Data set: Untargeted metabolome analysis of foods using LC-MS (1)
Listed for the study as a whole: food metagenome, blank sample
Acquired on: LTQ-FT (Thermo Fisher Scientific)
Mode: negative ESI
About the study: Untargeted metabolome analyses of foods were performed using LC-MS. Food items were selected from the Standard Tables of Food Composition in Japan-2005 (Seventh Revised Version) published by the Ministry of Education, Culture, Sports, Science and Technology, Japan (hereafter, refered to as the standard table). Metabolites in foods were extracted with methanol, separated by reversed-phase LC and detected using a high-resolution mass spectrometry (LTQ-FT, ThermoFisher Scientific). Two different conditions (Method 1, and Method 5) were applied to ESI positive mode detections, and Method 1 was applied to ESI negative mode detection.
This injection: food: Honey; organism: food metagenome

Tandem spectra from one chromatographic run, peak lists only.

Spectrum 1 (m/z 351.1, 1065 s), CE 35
305.1 999
323.2 92

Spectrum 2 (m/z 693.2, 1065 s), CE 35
279.2 278
341.3 999
351.2 269
513.3 352
531.4 388
609.6 196
647.5 537
662.6 621

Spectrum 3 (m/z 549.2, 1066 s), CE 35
503.3 999

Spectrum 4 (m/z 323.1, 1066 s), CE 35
100.9 150
112.9 350
143.0 238
161.0 999
179.0 180
203.1 147
221.1 227
233.1 829
277.2 77
305.2 309

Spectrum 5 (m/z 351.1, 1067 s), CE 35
178.8 28
305.1 999
323.2 68

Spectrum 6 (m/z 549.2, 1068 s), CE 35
503.3 999

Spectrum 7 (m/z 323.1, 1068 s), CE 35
100.9 231
112.9 310
142.9 247
161.0 999
179.0 135
203.1 136
221.1 186
233.1 825
275.2 85
305.1 305

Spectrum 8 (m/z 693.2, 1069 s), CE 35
263.1 164
351.1 183
369.3 363
511.3 263
513.0 854
557.5 521
603.1 999
616.5 192
626.3 470
647.3 565

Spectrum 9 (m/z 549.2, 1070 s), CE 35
503.3 999

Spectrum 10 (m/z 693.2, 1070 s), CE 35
207.1 322
350.9 443
357.3 540
367.0 753
379.5 375
503.3 402
513.4 999
530.2 527
633.4 676
675.1 478

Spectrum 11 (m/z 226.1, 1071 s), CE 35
150.9 21
179.1 234
180.0 999
208.0 30

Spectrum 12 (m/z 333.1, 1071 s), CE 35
124.9 50
153.1 20
161.1 24
242.9 23
273.0 27
287.0 999
289.2 43
305.1 42
315.1 27

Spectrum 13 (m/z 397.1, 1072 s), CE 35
178.9 27
216.9 23
233.2 20
279.0 28
323.2 999
351.1 421
369.3 50

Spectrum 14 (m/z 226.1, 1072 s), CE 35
178.9 261
180.0 999
207.0 29
208.2 22

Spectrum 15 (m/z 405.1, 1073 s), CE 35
231.2 144
243.3 174
297.2 180
315.1 321
325.2 154
331.3 168
345.4 238
359.2 999
369.2 188
387.1 201

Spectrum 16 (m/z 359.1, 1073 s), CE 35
179.1 942
196.9 580
269.1 526
299.2 545
313.2 543
315.3 885
322.3 579
323.2 999
340.0 500
341.2 806

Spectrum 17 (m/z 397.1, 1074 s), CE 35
195.3 42
216.9 37
235.0 43
307.2 30
311.1 29
322.5 48
323.2 999
351.0 758
365.0 45
377.0 27

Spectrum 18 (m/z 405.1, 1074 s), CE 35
160.9 158
287.3 101
293.0 98
307.2 179
315.1 126
345.1 119
359.1 999
361.3 222
375.1 166
387.2 203

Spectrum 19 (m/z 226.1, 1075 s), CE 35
178.3 28
179.1 304
180.1 999

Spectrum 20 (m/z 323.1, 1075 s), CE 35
101.0 245
112.9 361
143.1 291
160.9 827
162.0 803
221.1 232
222.0 264
233.0 338
234.1 901
306.2 999

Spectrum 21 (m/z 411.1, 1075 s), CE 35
305.2 67
323.3 54
365.1 999

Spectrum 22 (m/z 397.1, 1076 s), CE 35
323.2 999
351.1 581
369.1 52

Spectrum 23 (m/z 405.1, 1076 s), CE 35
179.0 327
243.3 230
269.1 391
283.3 170
307.1 283
333.4 213
348.9 523
359.1 999
361.1 357
377.4 163

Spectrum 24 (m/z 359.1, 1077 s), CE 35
160.9 203
179.0 853
269.2 212
281.1 232
298.9 355
312.6 283
313.2 310
323.1 999
331.2 254
341.2 340

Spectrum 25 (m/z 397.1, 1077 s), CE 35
219.1 582
220.9 316
237.1 353
309.3 999
323.1 811
343.1 246
353.1 995
355.3 258
371.2 333
381.2 726

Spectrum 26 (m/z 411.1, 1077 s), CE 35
305.1 59
323.2 33
365.1 999

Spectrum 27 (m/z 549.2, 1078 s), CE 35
503.2 60
504.2 999

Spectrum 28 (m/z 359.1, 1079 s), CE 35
118.8 258
179.1 662
197.1 170
237.0 148
239.1 139
269.1 212
299.2 146
313.2 326
323.2 999
341.3 403

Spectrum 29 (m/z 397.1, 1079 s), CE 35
138.5 388
177.2 569
279.2 422
296.8 401
307.2 448
309.0 936
323.2 999
325.0 926
353.2 617
355.3 405

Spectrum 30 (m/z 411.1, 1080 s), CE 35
305.1 78
323.3 50
365.1 999

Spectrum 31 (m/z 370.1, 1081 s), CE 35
323.3 266
324.1 999

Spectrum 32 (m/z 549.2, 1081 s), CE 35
503.5 109
504.2 999

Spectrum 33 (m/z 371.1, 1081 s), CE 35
323.1 111
324.3 116
325.2 999

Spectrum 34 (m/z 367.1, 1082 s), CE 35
159.2 41
204.1 57
205.1 58
233.1 28
259.2 39
277.1 175
302.9 176
307.1 39
321.0 999
323.2 52

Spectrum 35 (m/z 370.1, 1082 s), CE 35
323.1 224
324.1 999

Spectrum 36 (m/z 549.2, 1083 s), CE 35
503.4 128
504.3 999

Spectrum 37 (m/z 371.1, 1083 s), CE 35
323.1 145
324.4 138
325.2 999

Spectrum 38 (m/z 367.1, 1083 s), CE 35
204.1 28
277.2 81
303.0 74
321.1 999
323.1 67
353.2 20
367.3 28

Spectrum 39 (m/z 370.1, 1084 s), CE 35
323.1 552
324.1 999

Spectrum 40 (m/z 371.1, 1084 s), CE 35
323.1 143
324.4 135
325.2 999

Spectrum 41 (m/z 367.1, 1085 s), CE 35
153.0 73
203.2 71
204.0 68
205.1 91
277.1 159
303.2 91
321.1 999
323.2 95
325.3 36
349.2 42

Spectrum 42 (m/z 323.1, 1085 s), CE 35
100.9 419
113.0 333
113.9 244
143.0 361
160.9 999
162.0 830
233.0 455
234.1 784
305.1 623
306.2 728

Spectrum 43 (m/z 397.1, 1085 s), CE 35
279.2 310
309.2 522
323.0 328
324.6 315
325.3 843
344.4 589
353.2 999
355.3 305
381.2 315
383.0 363

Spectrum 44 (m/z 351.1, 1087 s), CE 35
179.1 25
305.1 999
323.2 58

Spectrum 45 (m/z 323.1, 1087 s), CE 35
101.0 269
112.9 346
142.9 318
161.0 999
162.0 622
222.1 195
233.0 315
234.1 898
305.1 435
306.1 811

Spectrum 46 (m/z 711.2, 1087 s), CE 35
665.2 999

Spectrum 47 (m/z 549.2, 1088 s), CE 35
335.2 23
426.9 25
471.2 22
475.1 26
503.2 80
504.5 209
505.3 999

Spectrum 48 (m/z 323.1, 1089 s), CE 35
101.0 176
113.0 342
124.9 93
142.9 267
160.4 108
161.1 951
203.0 175
221.0 256
233.1 999
305.1 372

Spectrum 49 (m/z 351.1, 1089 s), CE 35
142.9 25
179.0 35
275.0 21
305.1 999
323.3 69

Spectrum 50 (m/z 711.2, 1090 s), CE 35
665.3 999

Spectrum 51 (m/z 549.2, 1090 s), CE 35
503.2 999

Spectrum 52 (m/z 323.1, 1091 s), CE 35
101.0 191
113.0 327
143.0 249
161.0 999
179.0 186
203.0 118
221.0 168
233.1 903
277.1 77
305.2 363

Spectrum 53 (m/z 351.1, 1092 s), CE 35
178.9 27
305.0 999
323.3 72

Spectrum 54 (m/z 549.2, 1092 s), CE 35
503.2 999

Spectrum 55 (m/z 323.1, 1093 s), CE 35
101.0 179
113.0 290
143.0 222
161.1 999
179.0 135
203.1 111
221.0 181
233.0 691
275.1 79
305.2 278

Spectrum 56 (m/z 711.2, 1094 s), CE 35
665.3 999

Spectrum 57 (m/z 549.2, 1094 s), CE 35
503.2 999

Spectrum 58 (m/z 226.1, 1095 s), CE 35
154.0 51
166.2 69
178.9 142
180.0 999
181.1 32
182.0 24
198.1 47
208.2 38

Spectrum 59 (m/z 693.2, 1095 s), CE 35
323.2 999
351.2 397
368.9 859
504.5 950
513.4 433
531.4 923
532.8 889
577.2 403
647.0 866
665.3 995

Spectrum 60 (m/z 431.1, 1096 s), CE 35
161.0 395
178.9 458
251.0 348
263.0 163
280.8 92
323.1 160
340.5 220
341.2 999
384.1 106
385.3 252

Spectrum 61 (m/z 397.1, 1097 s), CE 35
235.1 57
304.8 21
323.2 999
339.1 26
351.1 433
353.0 48
368.3 41
369.2 65

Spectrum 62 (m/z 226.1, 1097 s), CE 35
164.2 21
179.0 269
180.0 999
198.9 24

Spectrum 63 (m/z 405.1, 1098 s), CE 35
161.0 91
225.2 256
279.0 179
322.6 91
341.3 112
345.2 102
359.1 999
366.9 68
385.4 85
387.2 230

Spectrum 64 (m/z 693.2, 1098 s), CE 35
241.4 232
365.0 460
369.3 267
490.3 249
504.0 156
513.0 715
515.0 524
555.0 999
647.1 483
675.0 921

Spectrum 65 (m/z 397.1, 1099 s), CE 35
323.1 999
351.0 502
369.1 116

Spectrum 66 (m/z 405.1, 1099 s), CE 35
179.1 162
225.2 246
275.3 194
303.0 175
307.3 161
341.4 227
359.1 999
361.2 187
377.3 195
387.3 382

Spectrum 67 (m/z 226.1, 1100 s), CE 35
154.0 53
179.1 256
180.0 999
182.0 50
208.0 54

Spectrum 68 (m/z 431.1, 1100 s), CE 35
160.9 482
179.0 464
251.1 692
262.9 172
280.8 93
322.9 91
340.5 186
341.1 999
384.7 96
385.3 218

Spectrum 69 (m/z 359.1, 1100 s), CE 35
179.1 502
223.3 208
269.1 130
271.2 303
313.2 450
315.1 261
322.2 152
323.2 999
340.2 234
341.3 426

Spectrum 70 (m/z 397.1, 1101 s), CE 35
235.0 33
237.0 20
307.0 31
323.1 999
349.2 27
350.9 556
361.1 26
369.3 77
378.7 36

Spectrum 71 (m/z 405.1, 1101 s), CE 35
182.9 317
223.3 218
225.1 400
257.1 231
259.6 181
285.3 181
316.2 177
359.0 999
368.9 253
377.1 179

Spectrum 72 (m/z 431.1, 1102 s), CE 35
161.0 282
179.0 341
221.1 51
250.4 44
251.2 580
262.9 171
322.8 84
341.1 999
384.7 49
385.3 114

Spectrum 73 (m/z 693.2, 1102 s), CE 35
340.9 497
351.4 719
368.9 331
411.2 445
500.2 999
513.3 500
530.7 824
676.3 491

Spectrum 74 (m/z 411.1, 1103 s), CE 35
305.1 49
323.2 71
365.1 999

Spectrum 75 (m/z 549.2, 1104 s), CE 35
504.2 999

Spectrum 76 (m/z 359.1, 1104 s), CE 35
161.1 326
179.0 485
223.2 178
262.0 171
263.0 309
269.1 240
313.2 724
315.3 326
323.3 999
341.2 486

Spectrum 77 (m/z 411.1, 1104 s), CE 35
305.1 54
323.2 83
365.1 999

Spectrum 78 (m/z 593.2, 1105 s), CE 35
251.1 990
473.1 23
503.3 999
547.5 22

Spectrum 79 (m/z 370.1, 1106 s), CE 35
323.1 242
324.1 999

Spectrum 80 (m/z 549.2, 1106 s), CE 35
503.5 103
504.3 999

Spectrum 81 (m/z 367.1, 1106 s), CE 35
159.1 21
177.1 20
187.0 28
203.0 26
223.3 26
277.2 67
303.1 133
321.1 999
323.2 116

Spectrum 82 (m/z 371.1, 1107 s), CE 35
323.2 127
324.2 151
325.2 999

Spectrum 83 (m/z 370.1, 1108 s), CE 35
323.1 450
324.1 999

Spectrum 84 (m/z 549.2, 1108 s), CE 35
504.2 999

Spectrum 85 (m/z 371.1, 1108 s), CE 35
323.2 138
324.2 110
325.1 999

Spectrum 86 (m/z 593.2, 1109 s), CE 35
233.0 21
251.1 646
341.2 26
503.2 999

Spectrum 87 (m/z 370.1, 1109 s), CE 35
323.1 680
324.1 999

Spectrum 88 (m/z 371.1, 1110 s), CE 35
323.2 131
324.3 129
325.1 999

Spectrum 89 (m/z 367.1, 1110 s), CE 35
141.1 39
187.2 47
223.1 40
277.1 131
295.1 121
303.0 265
307.1 97
321.1 999
323.0 69
325.2 62

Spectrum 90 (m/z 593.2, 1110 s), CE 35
251.1 514
341.1 29
503.2 999
557.2 25

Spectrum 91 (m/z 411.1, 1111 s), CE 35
305.1 40
323.2 35
365.2 999

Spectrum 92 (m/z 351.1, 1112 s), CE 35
143.0 29
179.1 28
305.0 999
323.1 56

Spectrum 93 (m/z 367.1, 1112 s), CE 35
141.1 26
179.0 50
186.9 30
203.2 40
204.8 107
261.2 29
277.1 204
302.9 72
307.2 28
321.1 999

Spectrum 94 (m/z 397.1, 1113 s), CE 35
209.4 233
237.0 296
263.3 203
309.3 656
311.1 190
323.3 303
325.1 999
353.2 787
355.1 614
381.5 479

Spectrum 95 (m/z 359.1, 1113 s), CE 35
179.1 348
196.1 160
269.2 161
293.3 179
301.1 131
313.1 382
315.1 234
323.2 999
340.2 130
341.2 296

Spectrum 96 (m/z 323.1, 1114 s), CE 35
101.0 183
113.0 299
124.9 79
143.0 274
161.0 999
178.9 154
203.0 142
221.0 135
233.1 846
305.1 420

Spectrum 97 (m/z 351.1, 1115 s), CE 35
179.0 27
305.1 999
323.2 69

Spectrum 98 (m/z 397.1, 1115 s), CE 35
218.9 219
303.1 186
309.1 482
323.1 999
324.1 326
325.3 323
339.2 208
353.0 415
355.1 232
369.1 209

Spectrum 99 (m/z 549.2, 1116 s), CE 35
503.3 999

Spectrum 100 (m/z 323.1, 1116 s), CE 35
101.0 174
113.0 354
143.1 273
161.0 999
178.9 179
203.0 141
221.0 193
233.1 959
277.1 99
305.1 330
